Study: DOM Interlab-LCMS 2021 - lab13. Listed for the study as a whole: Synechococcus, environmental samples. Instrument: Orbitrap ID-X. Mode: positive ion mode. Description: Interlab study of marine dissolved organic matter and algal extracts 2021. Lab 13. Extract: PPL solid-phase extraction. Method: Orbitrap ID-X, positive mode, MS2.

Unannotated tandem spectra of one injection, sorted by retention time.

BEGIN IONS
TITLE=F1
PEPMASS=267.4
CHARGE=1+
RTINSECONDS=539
93.2 23
95.1 18
95.2 16
97.2 31
101.1 6
123.2 18
133.2 16
135.3 22
151.2 15
151.3 19
189.3 29
193.3 30
207.3 100
217.3 50
235.4 99
249.4 13
267.4 93
END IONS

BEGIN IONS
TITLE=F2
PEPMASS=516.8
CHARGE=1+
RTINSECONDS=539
173.5 90
329.5 44
343.5 42
357.5 55
389.5 77
403.6 54
407.6 41
417.6 41
421.6 46
421.6 73
431.6 46
435.6 50
449.6 52
449.6 100
449.7 38
463.7 42
463.7 33
464.7 30
467.6 83
467.7 76
468.7 33
481.6 50
481.7 96
482.7 35
482.7 35
499.7 35
499.7 44
500.7 30
516.7 34
516.8 60
END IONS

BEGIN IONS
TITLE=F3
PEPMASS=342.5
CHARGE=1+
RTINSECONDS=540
83.1 13
105.2 29
151.2 16
163.2 17
165.3 17
187.3 19
191.3 11
205.3 16
215.3 17
233.3 22
247.4 28
261.4 13
275.4 46
293.4 100
307.5 15
325.5 35
END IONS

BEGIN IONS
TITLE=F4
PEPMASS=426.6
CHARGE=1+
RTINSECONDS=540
271.4 34
299.4 32
313.5 39
317.5 41
331.5 61
345.5 30
349.5 27
349.5 45
359.5 61
363.5 36
377.5 30
377.5 90
391.6 95
395.6 29
409.6 41
409.6 100
END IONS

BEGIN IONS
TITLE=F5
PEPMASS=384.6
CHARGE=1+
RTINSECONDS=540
215.3 41
229.3 47
247.3 43
257.4 42
275.4 43
289.4 43
289.4 61
307.4 70
307.5 78
317.5 57
321.5 59
335.4 54
335.5 100
349.5 88
367.5 51
367.5 99
END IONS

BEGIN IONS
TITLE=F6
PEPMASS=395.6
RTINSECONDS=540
229.3 24
229.4 100
257.4 24
301.4 41
303.4 34
317.5 40
319.5 26
329.5 25
333.5 27
335.5 24
345.5 24
347.5 43
361.5 51
363.5 31
379.6 58
395.6 48
END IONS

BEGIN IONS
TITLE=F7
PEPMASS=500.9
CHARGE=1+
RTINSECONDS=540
115.2 11
117.2 100
173.5 11
175.3 67
233.4 29
291.5 12
373.5 10
391.5 10
405.6 10
405.6 12
419.6 11
433.6 22
437.7 5
447.6 11
451.6 17
451.6 20
465.6 12
465.7 24
466.7 9
482.8 5
483.7 12
483.7 13
483.8 56
484.8 18
500.8 8
500.9 9
END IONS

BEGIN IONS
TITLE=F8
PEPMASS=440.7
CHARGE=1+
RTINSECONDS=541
313.5 35
331.4 28
331.5 33
345.5 36
345.5 46
359.5 30
363.5 35
363.5 30
373.5 50
377.5 31
391.5 53
391.6 65
405.6 50
405.6 100
423.6 60
423.6 86
440.7 31
END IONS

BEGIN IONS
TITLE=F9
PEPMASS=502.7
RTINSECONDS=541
315.4 44
333.5 44
343.5 46
347.5 49
357.5 44
375.5 79
389.5 43
393.5 56
403.5 49
407.6 57
421.6 48
435.6 92
435.6 64
436.6 41
449.7 30
453.6 100
453.7 34
454.6 49
467.7 88
467.7 67
468.7 32
485.7 54
502.7 57
502.8 71
END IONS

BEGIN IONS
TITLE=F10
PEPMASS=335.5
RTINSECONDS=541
70.1 37
137.2 47
187.3 28
215.3 53
229.3 32
243.3 33
257.4 37
257.4 43
275.4 48
275.4 35
285.4 33
303.5 62
317.5 44
335.5 68
335.5 100
335.6 28
END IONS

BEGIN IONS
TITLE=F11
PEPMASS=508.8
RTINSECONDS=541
173.5 33
353.5 22
385.5 21
399.5 28
413.6 48
413.6 33
423.6 28
427.6 31
427.6 26
431.6 26
441.6 23
441.6 43
445.6 26
445.7 23
455.7 34
455.7 22
459.6 52
459.7 49
464.8 21
473.6 38
473.7 100
473.7 32
474.7 18
474.7 23
477.6 26
477.7 23
491.7 73
491.7 70
492.7 28
492.7 23
508.7 31
508.7 35
508.8 29
508.8 16
END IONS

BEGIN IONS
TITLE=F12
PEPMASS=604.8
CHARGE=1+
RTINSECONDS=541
95.1 4
97.2 5
111.2 4
111.2 4
121.2 5
127.2 3
127.2 4
136.2 57
137.3 7
146.8 4
165.3 4
167.2 4
169.3 4
181.3 5
189.3 4
209.3 5
210.4 100
211.4 14
523.7 3
537.7 3
569.8 3
587.8 7
587.9 5
588.8 3
604.8 69
604.9 3
605.0 8
END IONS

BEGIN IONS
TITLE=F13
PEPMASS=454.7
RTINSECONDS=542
299.4 10
317.5 9
327.4 10
331.5 9
345.5 13
359.5 14
359.5 10
377.5 16
387.5 16
387.6 13
391.6 11
405.6 28
405.6 14
419.6 21
419.6 23
437.6 24
437.7 17
454.7 10
454.7 100
END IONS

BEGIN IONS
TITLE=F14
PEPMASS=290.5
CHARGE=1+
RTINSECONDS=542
69.1 11
111.2 24
137.2 12
149.3 25
153.3 20
159.3 10
177.3 65
183.3 72
195.3 100
205.3 38
213.4 14
223.4 38
241.4 66
273.4 16
290.4 12
290.5 12
END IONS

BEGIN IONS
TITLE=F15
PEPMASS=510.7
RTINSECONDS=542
369.5 28
383.5 38
401.6 30
415.6 59
415.6 31
425.6 31
429.6 30
429.6 28
429.7 26
433.6 44
443.6 75
443.6 43
444.6 28
457.6 29
457.7 39
461.6 33
461.6 100
461.7 31
462.6 36
475.7 85
475.7 67
476.7 37
478.7 21
479.7 23
493.7 19
493.7 81
493.7 40
494.7 34
494.7 18
510.7 18
510.7 31
END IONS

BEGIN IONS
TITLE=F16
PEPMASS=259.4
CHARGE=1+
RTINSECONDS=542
67.1 6
79.1 5
93.2 8
107.2 17
111.2 100
115.2 5
121.2 30
129.2 4
131.2 21
143.2 4
149.2 96
167.3 4
177.3 18
181.3 14
195.3 70
227.4 14
END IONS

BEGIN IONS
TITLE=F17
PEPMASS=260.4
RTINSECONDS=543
55.1 18
57.1 28
69.1 23
85.1 5
101.1 52
111.2 41
111.2 50
112.2 28
115.2 21
119.2 27
137.2 36
147.3 26
149.2 17
150.2 45
165.3 60
175.3 29
183.3 25
193.3 100
196.3 37
211.3 61
END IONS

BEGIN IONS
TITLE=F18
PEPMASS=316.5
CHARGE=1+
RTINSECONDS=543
95.1 8
99.1 18
111.2 14
131.2 6
147.3 6
149.2 9
161.3 5
189.3 5
207.3 34
221.4 13
249.4 100
250.4 9
267.4 6
267.4 9
281.5 15
316.6 6
END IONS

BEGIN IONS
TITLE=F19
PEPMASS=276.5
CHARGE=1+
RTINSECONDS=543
67.1 3
93.2 3
107.2 8
111.2 86
115.2 3
121.2 19
131.2 13
143.2 4
149.2 83
161.2 4
173.5 3
177.3 16
181.3 18
195.3 100
227.4 77
259.4 5
END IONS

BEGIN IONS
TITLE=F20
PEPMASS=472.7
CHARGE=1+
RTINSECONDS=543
299.4 33
317.5 38
345.5 58
359.5 40
363.5 45
373.5 34
377.5 61
391.5 41
395.6 39
405.6 77
405.6 45
419.6 32
423.6 100
423.6 41
437.6 73
437.7 40
455.6 53
455.7 15
END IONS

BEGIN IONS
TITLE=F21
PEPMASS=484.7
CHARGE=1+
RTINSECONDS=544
173.5 33
329.5 32
357.5 40
375.5 40
389.5 64
399.6 30
403.5 36
403.6 34
407.6 45
417.6 60
417.6 58
421.6 36
431.6 36
435.6 100
435.6 50
449.6 91
449.7 91
450.7 21
467.7 81
467.7 62
468.7 20
484.7 22
END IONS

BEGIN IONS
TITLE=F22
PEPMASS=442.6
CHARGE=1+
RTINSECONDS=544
289.4 35
299.4 35
317.5 58
331.5 38
335.5 44
345.5 36
349.5 68
353.5 34
363.5 44
367.5 35
367.5 41
377.5 85
395.5 60
395.6 98
409.6 100
427.6 59
END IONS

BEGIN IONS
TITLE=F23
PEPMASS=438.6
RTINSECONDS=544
283.4 31
301.4 32
311.4 32
315.5 31
329.5 45
343.5 66
357.5 31
361.5 48
371.5 53
375.6 50
389.5 84
403.6 94
403.6 35
407.6 31
421.6 100
438.6 43
END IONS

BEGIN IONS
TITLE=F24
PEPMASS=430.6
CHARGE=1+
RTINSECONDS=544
243.3 36
275.4 40
303.4 45
317.5 37
321.5 45
331.4 31
335.5 59
339.5 31
349.5 49
353.5 45
363.5 71
367.5 40
381.5 100
395.6 69
395.6 35
413.6 36
END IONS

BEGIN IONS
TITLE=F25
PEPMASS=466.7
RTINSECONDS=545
357.5 34
357.5 31
371.5 50
371.6 39
385.5 32
389.5 60
399.5 43
399.6 49
403.6 38
413.6 40
417.6 81
417.6 66
431.6 72
431.6 91
449.6 100
449.7 83
450.7 18
466.6 30
466.7 49
466.7 49
END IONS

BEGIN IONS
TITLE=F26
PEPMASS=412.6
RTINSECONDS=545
73.1 68
145.2 100
257.4 10
278.4 13
289.4 10
303.4 13
317.5 18
321.5 10
335.5 16
345.5 16
363.5 28
377.5 19
377.6 14
395.6 29
395.6 10
395.7 9
412.6 21
412.7 8
END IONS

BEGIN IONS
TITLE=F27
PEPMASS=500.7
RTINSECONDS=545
115.2 10
117.2 100
173.5 11
175.3 56
233.4 30
291.5 11
373.5 7
373.5 6
405.6 6
419.6 6
425.7 3
433.6 8
433.6 13
447.6 6
451.6 12
451.6 12
465.6 10
465.7 11
466.7 5
483.7 6
483.7 3
483.8 51
484.7 4
484.8 8
500.9 11
END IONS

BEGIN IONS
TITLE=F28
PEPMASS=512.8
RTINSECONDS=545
367.5 32
385.5 29
385.5 44
399.6 30
403.6 30
413.6 30
417.6 48
417.6 48
427.6 31
431.6 48
431.6 28
435.6 53
445.6 39
445.6 81
445.7 26
449.7 24
459.7 37
459.7 27
460.7 20
463.6 70
463.7 79
463.7 24
464.7 33
477.6 61
477.7 100
477.7 37
478.7 22
478.7 47
481.7 18
495.7 43
495.7 74
496.7 30
496.7 36
512.8 24
END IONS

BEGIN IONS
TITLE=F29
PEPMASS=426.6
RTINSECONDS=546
145.2 45
271.4 32
289.4 32
299.4 39
303.5 29
317.5 46
331.5 67
335.5 29
345.5 33
349.5 40
359.5 62
377.5 28
377.5 100
391.6 95
409.6 39
409.6 92
END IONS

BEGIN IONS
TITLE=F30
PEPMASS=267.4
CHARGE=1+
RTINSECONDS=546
69.1 9
93.2 17
95.2 13
97.2 27
111.2 10
123.2 15
139.2 11
151.2 14
151.3 16
189.3 19
193.3 27
199.3 8
207.3 100
217.3 37
235.4 82
267.4 75
END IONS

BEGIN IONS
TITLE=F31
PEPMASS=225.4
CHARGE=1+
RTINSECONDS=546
55.1 4
57.1 52
67.1 16
81.2 17
85.0 8
91.1 16
93.2 20
95.1 28
95.2 42
105.2 20
109.2 100
118.1 10
119.2 27
137.2 44
144.1 6
147.3 22
151.2 20
161.3 15
162.1 4
162.2 4
165.3 29
193.3 58
END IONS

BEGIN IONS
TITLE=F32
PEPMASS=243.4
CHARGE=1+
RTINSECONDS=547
55.1 8
57.1 43
81.2 34
91.1 23
93.2 34
95.2 43
113.2 24
119.2 28
133.2 23
147.3 50
161.3 78
165.3 71
171.3 21
179.3 46
189.3 29
193.3 55
243.4 100
END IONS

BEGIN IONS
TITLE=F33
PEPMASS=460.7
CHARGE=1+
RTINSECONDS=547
173.5 50
273.4 33
315.4 33
319.4 33
333.5 59
347.5 31
351.5 39
361.5 38
365.5 41
375.5 32
379.5 48
393.5 83
393.6 30
411.6 100
425.6 60
442.7 18
443.6 32
460.7 38
460.7 26
460.8 23
460.8 19
END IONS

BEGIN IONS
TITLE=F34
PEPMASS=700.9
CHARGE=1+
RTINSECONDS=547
85.1 11
103.1 41
113.1 100
114.1 4
131.2 7
149.2 2
163.2 7
229.3 3
243.3 30
244.3 4
261.3 6
293.4 5
359.4 4
391.5 9
392.5 2
423.5 4
END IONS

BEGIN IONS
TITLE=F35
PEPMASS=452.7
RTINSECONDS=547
138.3 82
339.5 25
343.5 31
357.5 26
357.5 47
375.5 28
375.6 35
385.5 41
389.5 27
389.6 27
403.5 29
403.6 62
417.6 75
435.6 34
435.6 78
435.7 18
452.6 100
452.7 35
END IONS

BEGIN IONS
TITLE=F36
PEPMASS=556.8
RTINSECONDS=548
81.2 10
126.1 81
173.5 24
257.4 20
285.4 29
317.5 47
318.5 11
341.5 9
397.5 10
401.6 9
403.7 22
404.7 100
414.7 24
429.6 16
429.6 10
432.7 66
447.6 10
457.6 11
461.6 17
471.6 10
471.7 9
475.6 13
479.7 12
489.7 24
489.7 17
490.7 11
490.7 11
494.7 9
507.7 16
507.7 21
507.7 13
508.7 10
521.7 22
521.8 21
539.7 18
556.9 21
END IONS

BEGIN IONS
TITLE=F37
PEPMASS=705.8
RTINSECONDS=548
83.1 5
99.8 4
109.2 5
121.2 4
123.2 5
137.2 4
156.3 21
161.3 4
165.2 4
168.9 3
169.3 3
173.5 16
175.2 5
205.3 4
215.4 4
301.4 5
339.5 4
375.0 3
427.5 12
427.9 3
431.5 12
486.6 5
490.2 4
557.7 16
621.9 5
656.9 4
688.1 4
705.9 100
706.0 11
706.0 6
706.1 21
END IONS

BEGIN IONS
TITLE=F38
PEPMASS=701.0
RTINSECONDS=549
85.1 9
86.8 3
102.7 3
103.1 53
113.1 100
114.1 6
131.2 5
131.2 3
132.4 3
134.1 3
141.1 3
146.8 5
146.8 5
156.2 3
163.2 6
171.3 4
173.5 4
177.3 4
185.3 3
189.3 4
191.3 4
235.4 4
237.4 3
243.3 32
244.3 4
279.8 3
293.4 4
307.2 4
310.9 3
339.5 4
359.4 3
391.5 9
401.4 4
597.8 4
633.8 6
701.0 7
END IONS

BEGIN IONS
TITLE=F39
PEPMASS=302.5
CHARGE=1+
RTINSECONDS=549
83.2 7
95.1 5
107.2 6
113.2 11
123.2 18
139.2 18
147.3 12
157.2 5
171.3 13
189.3 26
207.3 71
217.3 28
235.4 52
253.4 100
254.4 5
271.4 24
285.5 15
END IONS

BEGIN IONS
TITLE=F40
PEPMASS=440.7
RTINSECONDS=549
313.5 42
327.5 39
331.5 38
345.5 65
349.5 34
359.5 33
363.5 45
363.5 43
373.5 76
377.6 34
391.5 67
391.6 89
405.6 42
405.6 100
423.6 63
423.6 96
423.7 19
440.7 20
440.7 39
440.8 82
END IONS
